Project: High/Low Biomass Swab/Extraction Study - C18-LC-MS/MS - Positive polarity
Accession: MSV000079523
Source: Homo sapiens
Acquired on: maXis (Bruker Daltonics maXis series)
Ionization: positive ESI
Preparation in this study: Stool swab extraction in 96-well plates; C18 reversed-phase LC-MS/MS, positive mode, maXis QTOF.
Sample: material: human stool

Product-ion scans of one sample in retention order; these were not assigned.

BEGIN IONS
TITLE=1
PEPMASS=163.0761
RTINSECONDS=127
80.944 27
81.069 33
82.999 31
84.958 48
85.963 11
85.978 4
99.044 39
99.080 23
105.035 71
106.037 36
117.058 29
121.976 21
130.049 52
131.050 28
131.869 30
133.052 35
138.987 20
139.983 46
141.978 23
143.005 20
143.956 19
143.999 28
151.052 31
152.046 24
153.038 29
160.052 25
160.997 37
163.073 100
END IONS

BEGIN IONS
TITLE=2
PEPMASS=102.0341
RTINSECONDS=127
75.012 21
78.976 11
79.017 78
79.094 8
84.960 9
88.023 100
89.021 19
91.026 16
91.047 13
97.028 18
98.032 14
100.031 14
102.033 3
END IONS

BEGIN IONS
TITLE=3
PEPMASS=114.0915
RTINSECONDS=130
97.061 17
114.092 100
END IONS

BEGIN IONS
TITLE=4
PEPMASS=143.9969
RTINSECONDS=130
84.960 96
85.064 100
97.064 47
97.099 54
99.046 33
100.116 40
102.031 43
102.975 38
103.029 11
103.090 7
111.111 18
121.039 59
121.964 43
122.019 36
125.099 73
125.984 24
128.962 59
133.036 29
138.994 41
140.951 34
END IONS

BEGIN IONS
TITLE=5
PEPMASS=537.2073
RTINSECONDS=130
127.037 7
129.093 8
223.088 20
225.070 9
225.109 25
233.085 6
261.118 8
272.069 7
281.012 7
284.053 7
286.114 9
294.072 9
307.160 6
308.755 6
311.879 7
333.207 7
335.106 9
337.106 100
338.036 6
338.111 26
339.105 9
365.128 9
399.081 6
426.460 8
475.932 6
488.110 7
521.438 7
529.568 7
END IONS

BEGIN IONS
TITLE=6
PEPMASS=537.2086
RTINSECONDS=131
87.049 5
149.062 6
215.062 5
225.113 23
226.105 5
227.018 6
257.078 5
268.764 6
295.082 5
297.063 5
297.101 5
332.021 5
337.103 100
337.163 6
338.105 22
339.110 5
342.073 6
350.166 5
358.079 5
365.138 5
378.107 5
406.038 6
428.095 5
434.263 5
446.912 5
479.152 5
480.301 5
518.264 6
END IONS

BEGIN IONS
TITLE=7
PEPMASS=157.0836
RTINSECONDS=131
95.082 74
95.134 6
97.030 48
97.064 39
97.990 27
99.005 58
106.994 36
108.031 41
111.083 29
115.998 24
116.976 23
139.075 43
139.114 31
147.049 40
157.083 100
END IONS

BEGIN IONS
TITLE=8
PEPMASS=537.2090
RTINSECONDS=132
91.039 6
129.089 7
152.986 5
163.075 5
225.109 17
239.081 5
245.070 8
254.065 7
315.132 5
322.748 6
325.034 5
326.017 5
335.188 6
337.104 100
338.110 19
341.066 5
359.017 6
359.099 10
397.855 7
428.104 5
440.133 5
471.126 6
475.347 5
478.282 5
482.277 6
486.066 5
490.891 6
524.643 6
END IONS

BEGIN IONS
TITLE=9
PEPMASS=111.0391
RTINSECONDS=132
80.116 8
82.073 80
87.005 94
97.032 16
97.989 100
99.012 97
106.062 56
111.041 72
END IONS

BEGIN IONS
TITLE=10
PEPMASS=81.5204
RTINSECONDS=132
79.018 100
79.108 15
END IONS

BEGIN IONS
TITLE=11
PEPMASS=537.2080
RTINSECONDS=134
112.087 9
132.115 9
204.108 8
205.107 7
223.093 14
225.111 27
226.108 7
227.114 9
231.062 8
262.111 7
268.064 11
285.070 7
289.112 9
325.027 7
333.193 7
337.104 100
338.107 31
341.247 7
348.112 7
365.140 10
368.241 7
380.733 9
417.126 7
449.653 7
451.053 9
475.200 8
477.187 11
535.184 9
END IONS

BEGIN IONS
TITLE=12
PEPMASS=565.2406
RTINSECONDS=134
103.059 15
103.939 18
179.002 15
201.007 13
212.096 16
217.102 16
225.109 17
243.008 15
246.973 15
284.161 15
292.221 13
325.016 15
337.101 37
349.021 17
364.052 16
365.133 100
366.137 36
371.081 16
381.005 15
382.317 19
397.181 17
410.022 17
465.022 15
471.066 14
473.113 16
499.087 13
505.285 20
540.190 15
END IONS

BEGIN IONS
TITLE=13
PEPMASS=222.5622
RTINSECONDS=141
87.017 36
98.976 32
111.029 38
130.989 32
136.017 30
136.991 30
141.961 41
145.000 32
147.016 37
149.062 34
157.016 38
160.097 32
167.031 38
168.045 78
169.046 33
183.067 68
185.084 38
189.023 34
195.982 38
201.086 43
201.961 36
202.049 41
205.129 34
211.054 100
215.080 48
216.932 32
220.000 34
220.059 35
END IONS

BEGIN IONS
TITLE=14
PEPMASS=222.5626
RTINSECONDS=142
103.078 46
105.035 48
105.935 52
112.977 47
128.036 46
143.013 61
143.032 46
153.023 56
153.055 46
154.060 59
155.044 61
168.027 53
173.025 49
177.038 47
184.072 58
186.082 49
187.098 60
193.073 64
194.066 67
195.051 45
200.145 55
202.044 94
203.056 46
204.040 45
204.060 63
204.103 52
205.080 53
211.059 100
END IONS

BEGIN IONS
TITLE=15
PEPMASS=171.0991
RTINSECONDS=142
84.963 27
87.046 34
87.060 22
95.088 22
98.973 25
107.084 17
111.008 19
111.044 28
124.085 23
125.097 21
125.987 22
130.007 22
130.062 17
130.157 20
132.006 26
142.170 22
142.982 17
143.105 22
143.999 25
144.969 22
150.018 52
151.035 20
152.038 20
153.084 31
158.059 29
160.037 17
167.975 22
171.099 100
END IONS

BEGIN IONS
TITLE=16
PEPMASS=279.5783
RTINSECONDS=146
109.054 31
127.038 34
163.077 33
163.097 40
165.125 38
170.996 34
176.053 36
178.999 34
184.002 33
194.890 37
195.098 32
202.085 37
207.053 33
211.052 41
217.076 54
219.081 32
222.075 38
228.068 33
243.119 39
244.066 43
247.085 34
248.045 42
259.030 37
259.066 60
268.071 100
269.087 33
275.029 36
277.074 42
END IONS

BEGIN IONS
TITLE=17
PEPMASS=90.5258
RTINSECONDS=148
78.545 18
78.758 17
79.017 100
79.034 42
79.121 8
79.521 37
86.767 21
88.024 70
88.522 46
90.525 54
END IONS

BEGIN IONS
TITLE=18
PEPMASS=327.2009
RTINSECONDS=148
129.066 40
133.083 100
149.094 58
163.947 32
167.073 33
171.095 35
172.103 41
175.063 46
181.082 31
185.077 36
199.056 36
203.104 36
209.089 44
217.041 37
219.782 38
221.102 49
223.125 33
237.158 39
240.180 42
256.145 34
267.013 46
267.139 38
280.083 47
294.086 41
297.111 43
299.072 31
307.223 36
312.237 38
END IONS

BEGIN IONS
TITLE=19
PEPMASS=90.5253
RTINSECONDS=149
78.937 19
79.017 100
81.017 16
88.021 45
END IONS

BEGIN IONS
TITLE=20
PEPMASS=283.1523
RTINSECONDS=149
91.064 36
99.076 33
135.119 32
154.940 37
155.069 30
162.973 36
163.075 31
167.067 34
169.026 46
170.059 31
175.102 34
193.084 31
194.063 41
198.036 40
203.073 33
217.105 37
220.995 33
224.098 29
225.229 33
239.049 36
240.072 29
247.127 34
251.180 37
265.158 31
266.069 31
275.174 38
276.134 32
283.151 100
END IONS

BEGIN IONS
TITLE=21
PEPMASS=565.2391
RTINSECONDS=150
167.069 15
171.040 7
173.096 8
193.123 10
202.057 9
227.081 7
231.102 14
251.126 100
252.130 22
253.052 8
253.103 8
253.717 9
254.101 11
301.103 8
309.066 8
316.103 7
319.054 8
328.167 9
337.104 93
338.111 18
339.108 11
345.099 11
353.100 8
365.148 10
385.159 13
395.479 10
491.270 8
504.047 8
END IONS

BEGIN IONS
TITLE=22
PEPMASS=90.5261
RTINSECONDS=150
78.954 8
79.017 29
79.577 17
88.023 100
88.532 33
90.526 53
END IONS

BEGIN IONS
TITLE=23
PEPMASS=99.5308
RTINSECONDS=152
79.018 49
82.026 54
88.025 72
97.027 100
END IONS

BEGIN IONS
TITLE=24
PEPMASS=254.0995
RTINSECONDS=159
86.059 16
87.047 16
101.946 15
105.033 15
130.078 13
153.089 13
163.078 15
165.097 14
172.097 100
194.083 25
195.101 28
199.030 15
199.081 17
201.080 17
210.143 13
213.073 17
217.082 15
217.120 15
219.081 13
221.084 15
221.161 16
229.032 16
230.090 16
237.149 17
243.095 21
244.063 14
244.100 14
254.099 74
END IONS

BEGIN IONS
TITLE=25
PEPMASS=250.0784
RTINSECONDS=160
97.029 17
97.101 17
98.973 17
107.048 29
110.970 17
117.043 19
121.041 18
128.018 20
133.054 23
141.089 17
162.058 19
175.108 19
185.050 22
186.047 17
188.065 18
193.029 19
193.066 63
201.004 20
203.040 27
224.050 22
228.023 16
231.165 18
232.103 20
233.134 19
241.090 17
244.933 16
247.075 19
250.078 100
END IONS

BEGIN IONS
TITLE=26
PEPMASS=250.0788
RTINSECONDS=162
84.958 21
97.064 25
107.053 21
110.078 26
111.082 23
124.966 20
128.018 27
133.105 28
135.075 28
170.993 22
171.053 30
172.035 29
185.038 30
192.008 35
193.060 55
198.986 23
208.001 26
209.072 38
214.122 30
215.045 28
219.013 23
225.054 30
228.068 33
230.742 24
231.119 21
234.146 24
237.023 24
250.075 100
END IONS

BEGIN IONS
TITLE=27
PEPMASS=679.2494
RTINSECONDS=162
155.129 9
172.092 7
215.089 7
216.143 7
278.094 8
297.166 7
307.129 7
312.114 9
337.036 9
337.104 42
338.107 13
339.109 17
356.246 10
365.137 100
366.139 25
367.139 8
369.217 7
400.258 7
429.203 7
453.260 8
455.680 8
460.544 9
498.071 8
518.822 8
521.161 9
542.740 8
544.696 7
628.272 10
END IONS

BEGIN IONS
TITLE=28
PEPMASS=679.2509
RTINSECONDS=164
83.017 9
121.070 9
197.136 9
259.049 11
265.136 10
272.141 10
294.970 9
295.219 10
337.105 93
337.159 12
338.095 9
351.168 10
365.135 100
365.177 10
366.139 32
366.202 10
385.098 9
429.223 10
433.940 10
467.087 9
518.903 11
519.234 11
528.138 10
540.075 10
541.175 9
546.056 10
612.190 11
641.180 10
END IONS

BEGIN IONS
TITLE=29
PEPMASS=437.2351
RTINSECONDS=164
130.939 14
147.122 21
181.051 21
196.038 19
201.010 15
207.998 17
211.130 16
213.078 15
226.087 15
233.082 19
252.095 17
256.069 17
261.114 17
261.728 20
265.100 20
267.120 15
268.051 17
321.128 20
331.040 20
339.109 15
349.122 22
378.985 16
379.059 25
388.104 17
401.256 22
419.236 17
422.066 22
437.237 100
END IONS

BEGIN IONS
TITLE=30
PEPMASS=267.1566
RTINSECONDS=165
81.073 21
87.045 24
111.037 24
127.071 23
133.102 29
140.077 21
141.058 25
147.122 28
149.135 22
153.057 31
157.063 21
163.118 28
175.068 27
178.019 24
187.103 26
195.101 25
209.092 21
213.119 22
226.045 24
232.045 25
235.056 23
236.097 26
237.109 23
245.052 37
249.117 22
251.165 26
257.050 30
267.160 100
END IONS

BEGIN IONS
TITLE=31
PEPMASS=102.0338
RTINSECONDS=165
79.019 65
81.900 11
86.917 5
88.024 100
88.085 11
90.999 13
95.970 5
97.029 29
100.033 31
END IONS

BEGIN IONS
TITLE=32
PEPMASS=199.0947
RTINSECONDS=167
85.103 20
91.053 11
97.107 15
119.085 10
126.055 12
128.077 13
130.017 12
140.002 10
140.044 15
140.072 13
143.996 17
153.087 13
153.111 11
155.014 18
155.074 10
157.951 15
167.041 9
169.062 10
178.069 12
182.965 12
183.041 12
183.103 12
187.103 15
189.045 12
191.095 18
194.033 14
197.069 10
199.097 100
END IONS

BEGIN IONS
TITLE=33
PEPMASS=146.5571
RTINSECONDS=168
88.955 51
106.005 65
106.093 68
109.041 100
123.082 45
123.966 62
124.025 92
124.992 75
127.006 61
130.010 89
134.077 21
142.999 87
END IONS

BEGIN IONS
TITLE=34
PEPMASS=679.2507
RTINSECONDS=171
163.071 9
168.886 9
181.050 9
219.111 12
237.121 10
253.875 11
259.091 9
262.120 9
313.074 9
337.106 65
338.111 13
339.218 9
355.030 9
359.088 11
365.137 100
365.177 11
366.140 20
369.023 10
373.098 10
379.140 11
409.293 10
425.192 11
447.114 10
497.166 10
501.119 10
507.226 9
567.196 13
587.074 10
END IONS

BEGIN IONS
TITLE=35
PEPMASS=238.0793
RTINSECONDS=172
93.038 21
99.044 27
105.033 44
113.066 22
114.970 26
119.085 16
127.082 32
129.046 17
134.086 15
157.051 16
159.065 21
162.897 19
163.076 100
169.046 24
177.123 18
179.076 15
180.000 18
183.105 15
184.143 17
189.085 16
192.011 16
196.088 20
199.101 15
207.022 21
215.068 17
226.108 15
229.108 23
238.076 66
END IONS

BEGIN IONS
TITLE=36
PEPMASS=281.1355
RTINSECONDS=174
95.051 12
111.010 19
121.043 12
123.042 14
125.062 12
127.041 14
128.061 14
140.105 11
144.061 13
167.148 15
175.113 15
179.068 13
181.088 12
189.091 12
200.089 14
200.126 12
210.042 12
219.099 16
221.033 13
236.012 12
247.125 12
251.086 14
259.049 12
259.107 14
263.016 13
263.126 13
263.162 14
281.135 100
END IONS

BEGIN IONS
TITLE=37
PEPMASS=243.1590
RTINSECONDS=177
97.105 52
107.084 48
107.103 43
111.081 43
111.115 43
121.100 48
125.095 56
136.045 54
137.021 44
137.098 55
143.110 89
151.076 48
157.068 57
158.104 49
163.113 43
179.993 43
185.083 43
189.097 51
207.140 92
209.121 57
214.090 48
224.136 53
225.078 43
225.120 74
225.148 89
228.149 45
231.065 68
243.155 100
END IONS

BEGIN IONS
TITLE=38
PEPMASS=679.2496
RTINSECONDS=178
181.049 26
192.044 13
221.128 16
238.956 16
255.103 15
265.178 12
297.097 12
300.093 14
337.105 73
338.105 15
339.121 14
339.181 20
339.713 14
357.087 13
359.130 14
365.135 100
366.131 59
366.237 17
367.150 15
369.223 18
411.219 13
415.090 13
417.112 16
418.268 14
447.068 13
468.132 15
510.150 18
675.483 16
END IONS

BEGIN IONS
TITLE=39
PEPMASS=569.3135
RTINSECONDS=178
85.031 6
109.062 7
137.065 7
163.080 9
181.049 9
212.762 8
227.099 6
249.106 14
267.121 5
279.073 5
281.116 6
307.149 16
308.123 5
309.172 6
324.145 6
326.205 5
331.123 6
337.107 20
338.102 5
339.153 9
349.136 7
422.094 5
426.094 5
444.444 6
491.247 5
511.781 7
543.981 6
569.312 100
END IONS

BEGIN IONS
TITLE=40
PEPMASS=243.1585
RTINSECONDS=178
100.046 37
101.061 48
106.072 43
107.088 66
115.081 49
125.070 38
125.100 37
127.075 63
131.082 38
133.102 52
143.106 100
149.101 48
151.037 37
151.111 38
153.092 40
160.997 48
165.098 60
170.098 40
179.105 42
183.102 90
201.992 39
207.096 54
209.150 37
214.098 38
216.110 37
217.079 52
227.129 42
241.090 37
END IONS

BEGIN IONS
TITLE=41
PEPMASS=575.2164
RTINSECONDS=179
89.060 16
130.092 17
163.092 21
167.069 18
179.002 20
181.045 18
183.035 17
198.971 20
207.053 19
241.093 22
261.113 29
317.125 25
330.975 17
337.103 100
358.057 19
365.135 48
366.140 18
393.142 18
402.695 18
435.167 17
441.131 22
446.202 18
453.154 24
527.078 17
541.633 17
552.215 19
559.161 29
573.326 17
END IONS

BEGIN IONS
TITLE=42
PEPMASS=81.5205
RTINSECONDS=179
79.020 100
79.510 59
80.016 27
END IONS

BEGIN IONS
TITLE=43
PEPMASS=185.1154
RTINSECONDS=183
84.961 16
99.062 14
99.082 15
100.959 14
101.059 16
123.077 15
125.055 14
125.095 13
125.986 16
129.026 15
142.972 16
143.996 16
145.019 14
146.031 16
146.108 16
147.057 16
148.122 18
153.067 18
155.049 16
161.057 18
162.007 20
163.117 14
167.106 12
172.095 15
174.863 17
175.065 19
180.014 12
185.117 100
END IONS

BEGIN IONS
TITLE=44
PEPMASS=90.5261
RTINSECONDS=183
76.514 43
79.017 86
80.294 7
81.521 24
88.025 100
90.523 22
END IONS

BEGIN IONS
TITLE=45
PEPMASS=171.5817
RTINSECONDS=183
80.994 33
84.958 37
85.062 31
86.951 40
87.054 60
95.085 43
105.035 46
109.098 38
119.085 45
125.091 39
125.982 46
131.930 34
132.006 32
133.063 57
142.066 51
147.994 26
148.023 40
150.013 29
151.072 100
151.952 48
154.092 38
155.108 56
156.190 38
159.073 49
160.077 58
168.045 47
169.054 45
END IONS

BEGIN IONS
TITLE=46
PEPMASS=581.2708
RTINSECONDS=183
153.052 4
167.072 6
169.088 4
174.146 4
186.117 4
264.072 4
267.117 7
267.158 100
267.204 5
268.158 21
268.209 4
269.132 4
269.158 5
308.172 4
328.106 4
330.148 4
337.105 23
338.105 5
346.116 4
356.186 4
365.176 4
366.827 4
397.030 4
511.116 4
517.211 4
523.267 9
526.307 4
568.513 4
END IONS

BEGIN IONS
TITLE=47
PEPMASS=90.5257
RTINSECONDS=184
79.022 28
87.502 30
88.022 100
90.524 25
END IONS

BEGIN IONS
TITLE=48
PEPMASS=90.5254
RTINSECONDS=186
79.014 24
79.296 3
81.519 13
88.023 100
88.115 4
90.525 19
END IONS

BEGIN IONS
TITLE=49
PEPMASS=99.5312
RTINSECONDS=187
81.051 27
97.027 100
END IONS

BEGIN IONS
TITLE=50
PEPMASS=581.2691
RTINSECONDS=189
119.048 6
231.095 6
231.137 6
241.078 7
245.048 7
263.142 7
265.141 9
267.114 7
267.157 100
268.160 13
270.877 6
319.107 6
332.086 6
337.106 25
337.208 7
338.109 12
431.657 8
460.412 8
467.185 6
475.144 7
482.190 6
495.673 8
505.153 7
505.924 7
520.127 7
533.084 6
550.777 8
579.232 9
END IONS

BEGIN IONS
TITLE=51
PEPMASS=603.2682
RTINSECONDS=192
111.088 2
149.062 2
167.070 3
209.047 9
211.057 2
227.058 28
228.061 3
245.069 26
246.071 7
248.006 2
254.119 3
263.079 22
291.120 3
307.153 4
319.123 2
331.118 3
365.140 3
365.183 3
366.143 4
415.165 100
416.119 3
416.168 26
417.166 4
418.167 3
433.173 7
569.194 4
599.715 3
601.277 3
END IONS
